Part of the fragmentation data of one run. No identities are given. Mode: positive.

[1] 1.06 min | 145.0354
62.930 1
72.081 1
78.997 1
84.960 14
90.948 2
97.008 6
98.060 6
98.986 1
104.009 2
118.066 1
120.023 1
121.966 13
122.019 100
126.956 7
145.036 1

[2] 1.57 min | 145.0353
53.940 1
55.935 2
56.966 1
60.987 1
72.081 2
72.937 1
84.960 11
90.948 2
97.008 6
104.009 2
116.997 2
121.966 12
122.019 100
126.955 4
145.035 2

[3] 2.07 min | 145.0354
62.930 1
78.997 2
84.960 10
97.008 8
102.970 2
103.956 1
104.009 4
121.966 11
122.019 100
126.955 2
145.035 2

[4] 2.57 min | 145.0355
62.929 3
78.997 2
84.960 12
97.008 6
102.970 1
104.009 3
121.966 13
122.019 100
126.956 1
140.030 1
145.035 3

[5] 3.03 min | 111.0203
51.068 3
55.055 5
67.055 3
69.934 23
70.065 5
70.942 72
70.958 48
83.061 4
87.004 17
88.004 100
88.952 28
88.969 17
89.002 22
97.009 42
100.025 4

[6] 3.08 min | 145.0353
62.930 2
78.997 2
84.960 11
97.008 6
104.009 4
121.966 10
122.019 100
145.035 3

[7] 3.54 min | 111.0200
52.992 1
55.055 1
55.935 3
56.965 2
69.934 11
70.029 1
70.065 2
70.942 30
70.958 26
77.999 1
78.999 3
83.061 1
83.086 1
87.004 18
88.004 100
88.953 10
88.968 10
89.002 24
97.010 44
98.007 12
106.015 2

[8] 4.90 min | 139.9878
56.943 1
56.965 5
57.935 20
67.935 3
72.937 2
74.097 9
75.945 1
98.961 8
113.964 2
116.972 100
117.975 1
139.988 4

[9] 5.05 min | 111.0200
55.935 1
57.935 1
69.934 3
70.942 10
70.958 10
77.999 3
78.999 4
87.004 18
88.004 100
88.952 4
88.968 3
89.002 25
97.010 41
98.007 11
106.015 2

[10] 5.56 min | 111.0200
57.935 1
69.934 1
70.942 7
70.958 6
77.999 5
78.999 3
87.004 20
88.004 100
88.952 3
88.968 2
89.002 25
90.948 1
96.010 1
97.010 38
98.007 10
106.015 2

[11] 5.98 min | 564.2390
56.921 3
70.944 3
104.107 5
154.942 9
172.952 10
176.040 4
210.968 17
228.979 9
279.152 4
331.193 4
367.195 38
464.372 4
503.187 100
504.188 9
560.212 4

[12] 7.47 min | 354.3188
61.011 78
62.990 16
71.086 23
75.026 28
77.006 26
79.021 80
93.037 71
95.016 100
117.073 79
121.137 17
131.089 97
147.084 17
218.868 32
258.866 24
308.900 22
309.163 17
313.292 30
331.302 27

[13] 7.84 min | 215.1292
135.926 59
140.133 9
153.938 100
172.086 11
199.149 18

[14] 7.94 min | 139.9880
57.935 19
72.938 1
74.097 9
98.961 7
116.972 100
117.976 1
139.988 5

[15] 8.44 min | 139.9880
57.935 19
72.937 1
74.097 10
98.961 7
116.972 100
117.976 1
139.988 6

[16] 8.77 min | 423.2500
116.972 26
116.984 13
131.000 12
145.016 10
153.021 10
158.995 34
170.995 20
173.011 51
174.990 79
177.005 37
181.052 9
185.011 25
187.027 21
189.006 74
191.021 9
195.068 12
199.027 20
203.021 24
213.041 9
341.199 58
359.209 100
377.220 28

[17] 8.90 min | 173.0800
57.071 4
89.071 4
90.903 51
117.970 6
118.967 30
129.939 4
131.930 47
132.081 10
132.930 5
149.941 100
173.079 93

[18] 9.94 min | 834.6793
70.001 6
98.043 7
184.074 13
203.053 17
389.836 9
414.694 9
553.833 9
643.059 10
834.679 100

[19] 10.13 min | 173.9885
118.967 100
132.081 79

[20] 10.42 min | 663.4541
57.070 27
105.125 7
149.141 8
193.892 7
327.077 11
383.141 31
439.206 48
495.267 100
496.268 10
551.327 45
607.395 25

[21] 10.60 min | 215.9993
87.977 100
173.989 60
176.082 8

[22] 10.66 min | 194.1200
58.066 15
87.977 13
100.873 6
116.989 7
135.044 76
194.117 100

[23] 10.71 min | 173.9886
59.010 52
118.967 83
121.079 60
124.849 57
132.081 100

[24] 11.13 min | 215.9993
87.977 100
139.144 7
173.989 45
208.028 8

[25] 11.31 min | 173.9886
90.970 23
118.065 32
132.081 100

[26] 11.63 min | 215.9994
87.977 100
137.140 4
173.989 38

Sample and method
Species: Mus musculus
MS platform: Q Exactive
Preparation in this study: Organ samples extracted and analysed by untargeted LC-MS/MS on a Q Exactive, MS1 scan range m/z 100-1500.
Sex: female
Material: brain
Project: ABX 3D Mouse Plates 22-28
